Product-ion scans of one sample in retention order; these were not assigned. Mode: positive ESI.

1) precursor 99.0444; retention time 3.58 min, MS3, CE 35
80.407[722]  80.350[859]  68.771[816]  53.039[999]

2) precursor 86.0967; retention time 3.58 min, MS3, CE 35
86.096[999]  70.600[236]  70.306[223]  54.314[221]

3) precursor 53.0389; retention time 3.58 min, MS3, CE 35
51.291[999]

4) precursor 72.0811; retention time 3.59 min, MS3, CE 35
72.081[999]  70.065[218]  57.058[183]  56.050[144]  55.055[118]

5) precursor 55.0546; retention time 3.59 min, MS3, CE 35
55.168[999]

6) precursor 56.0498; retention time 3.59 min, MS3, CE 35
56.050[999]  50.375[204]

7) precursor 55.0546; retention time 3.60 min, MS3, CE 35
52.770[963]  50.320[999]

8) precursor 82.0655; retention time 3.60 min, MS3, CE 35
79.151[710]  74.512[751]  70.865[737]  70.720[768]  69.908[891]  69.725[999]  63.520[891]  61.915[915]  61.003[780]  59.867[749]  58.192[887]  57.512[966]  51.959[773]  51.909[982]  51.069[671]  50.138[782]

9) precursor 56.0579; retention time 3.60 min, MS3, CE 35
53.535[850]  52.581[951]  51.210[999]  50.193[841]

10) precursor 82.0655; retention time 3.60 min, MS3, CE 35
82.066[601]  67.042[415]  66.462[333]  55.055[999]  53.039[384]

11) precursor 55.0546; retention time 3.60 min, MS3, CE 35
51.484[999]

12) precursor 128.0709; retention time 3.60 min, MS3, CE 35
111.418[912]  102.633[999]  91.419[893]  87.047[954]  53.734[764]

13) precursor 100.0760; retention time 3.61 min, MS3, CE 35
100.076[999]  82.066[95]  56.050[496]  55.055[131]  53.134[46]

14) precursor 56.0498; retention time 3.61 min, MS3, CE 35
56.050[999]

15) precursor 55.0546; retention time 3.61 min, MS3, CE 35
51.840[999]  50.036[734]

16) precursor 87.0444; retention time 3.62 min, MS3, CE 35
80.376[912]  58.582[961]  55.690[999]

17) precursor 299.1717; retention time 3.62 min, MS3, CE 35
299.171[501]  178.267[954]  160.594[430]  148.188[999]  148.163[552]  87.563[417]  73.075[368]  67.122[349]

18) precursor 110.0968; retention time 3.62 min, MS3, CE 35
110.096[983]  65.992[999]  62.301[942]

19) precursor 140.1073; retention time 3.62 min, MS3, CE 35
140.107[999]  113.981[91]  112.112[861]  82.067[92]  72.081[173]  70.065[287]  55.055[336]

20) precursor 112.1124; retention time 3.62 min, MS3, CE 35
112.112[999]  110.096[46]  97.089[24]  84.081[176]  83.073[115]  80.391[21]  70.065[171]  69.071[25]  68.049[19]  58.065[27]  56.050[75]  55.055[110]

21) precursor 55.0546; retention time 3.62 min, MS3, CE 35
52.551[999]  51.024[902]

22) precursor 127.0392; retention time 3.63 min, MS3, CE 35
127.039[999]  118.760[27]  118.135[27]  109.029[94]  81.033[28]  76.639[24]  71.824[23]  55.018[39]  53.039[87]

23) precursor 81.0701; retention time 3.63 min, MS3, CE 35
81.070[629]  79.054[779]  77.039[193]  54.304[164]  53.039[999]

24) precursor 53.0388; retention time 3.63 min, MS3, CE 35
53.039[499]  51.023[999]

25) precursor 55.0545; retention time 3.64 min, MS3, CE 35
51.310[849]  51.146[904]  50.619[999]

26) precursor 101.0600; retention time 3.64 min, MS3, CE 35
66.645[280]  55.055[999]  52.939[385]

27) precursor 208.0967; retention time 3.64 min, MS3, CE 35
178.297[313]  168.940[107]  148.178[286]  143.556[109]  108.044[552]  101.060[432]  62.881[135]  61.897[112]  59.049[147]  55.054[999]

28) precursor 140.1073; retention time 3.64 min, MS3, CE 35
140.108[999]  112.113[564]  108.333[322]  71.061[888]  66.658[345]  58.223[322]  57.287[297]  52.536[327]

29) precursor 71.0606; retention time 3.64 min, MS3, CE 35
71.060[999]  56.037[520]  55.029[313]

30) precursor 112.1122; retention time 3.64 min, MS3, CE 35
112.112[999]  73.897[134]  70.065[220]  55.055[157]

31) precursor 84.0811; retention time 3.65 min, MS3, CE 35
84.081[999]  82.065[87]  70.663[18]  67.055[37]  56.050[331]  55.054[54]

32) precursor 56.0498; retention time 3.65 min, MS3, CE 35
51.409[885]  50.856[999]

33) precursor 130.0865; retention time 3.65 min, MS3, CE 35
122.083[999]  99.809[698]  79.087[802]

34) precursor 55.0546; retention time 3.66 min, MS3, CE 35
53.173[966]  52.687[999]  50.324[981]

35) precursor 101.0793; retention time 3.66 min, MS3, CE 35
101.081[983]  95.541[859]  91.618[838]  91.563[841]  89.725[754]  89.545[815]  86.684[999]  83.626[756]  80.729[817]  80.559[759]  76.456[901]  73.001[621]  70.965[834]  69.743[998]  68.349[783]  63.471[772]  58.730[739]  58.552[798]  50.144[857]

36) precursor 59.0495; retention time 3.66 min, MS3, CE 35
59.095[816]  58.417[999]

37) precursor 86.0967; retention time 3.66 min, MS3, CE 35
86.097[999]  69.070[82]  68.587[36]

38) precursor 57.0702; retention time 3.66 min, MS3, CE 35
53.101[800]  50.623[878]  50.568[878]  50.562[999]

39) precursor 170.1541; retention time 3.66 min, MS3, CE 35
131.371[999]  118.590[827]

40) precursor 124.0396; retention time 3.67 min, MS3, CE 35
124.039[999]  108.211[40]  96.045[84]  80.049[478]  78.034[254]  66.768[37]

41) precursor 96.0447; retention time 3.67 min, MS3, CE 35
96.044[999]  78.034[178]  68.050[97]  50.201[33]

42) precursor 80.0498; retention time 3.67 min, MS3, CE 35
80.050[999]  71.562[20]  71.443[20]  53.039[166]

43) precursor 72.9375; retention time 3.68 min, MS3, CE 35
72.937[999]  55.935[565]

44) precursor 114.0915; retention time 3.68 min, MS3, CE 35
114.092[999]  70.066[699]  58.029[662]  55.149[772]  52.849[581]

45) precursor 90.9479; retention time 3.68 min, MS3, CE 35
72.937[999]  64.496[720]

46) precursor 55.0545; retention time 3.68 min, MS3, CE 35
53.080[999]  50.954[990]

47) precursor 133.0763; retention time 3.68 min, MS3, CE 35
133.076[976]  131.060[583]  118.053[228]  117.057[150]  116.050[152]  106.065[999]  93.057[725]  92.049[126]  79.054[178]  78.034[565]  60.514[87]  51.023[133]

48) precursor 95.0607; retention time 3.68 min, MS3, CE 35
95.061[999]  86.433[40]  78.931[49]  78.034[195]  68.050[279]

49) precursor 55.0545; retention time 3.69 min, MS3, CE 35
53.039[793]  51.023[999]

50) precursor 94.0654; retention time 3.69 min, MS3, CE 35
94.065[999]  78.539[53]  54.034[162]

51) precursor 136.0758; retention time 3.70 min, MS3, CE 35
136.076[999]  108.081[282]  108.045[586]  94.065[957]  91.055[483]  80.050[388]  79.054[242]  54.034[990]  51.191[237]

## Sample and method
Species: Homo sapiens
Acquired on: Thermo Fusion Tribrid Orbitrap
Study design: Untargeted metabolomics of human feces was used to find candidate activators of the aryl hydrocarbon receptor produced by gut microbiota. Feces came from people at risk for cardiovascular disease in a crossover feeding trial with defined diets.
Run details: extract: 80% methanol with 0.1% formic acid; material: feces; chromatography: Reversed phase; BEH C18 column (2.1 × 100 mm, 1.7 µm particle size; ); treatment: defined diet
Dataset: Global profiling for human feces
Repository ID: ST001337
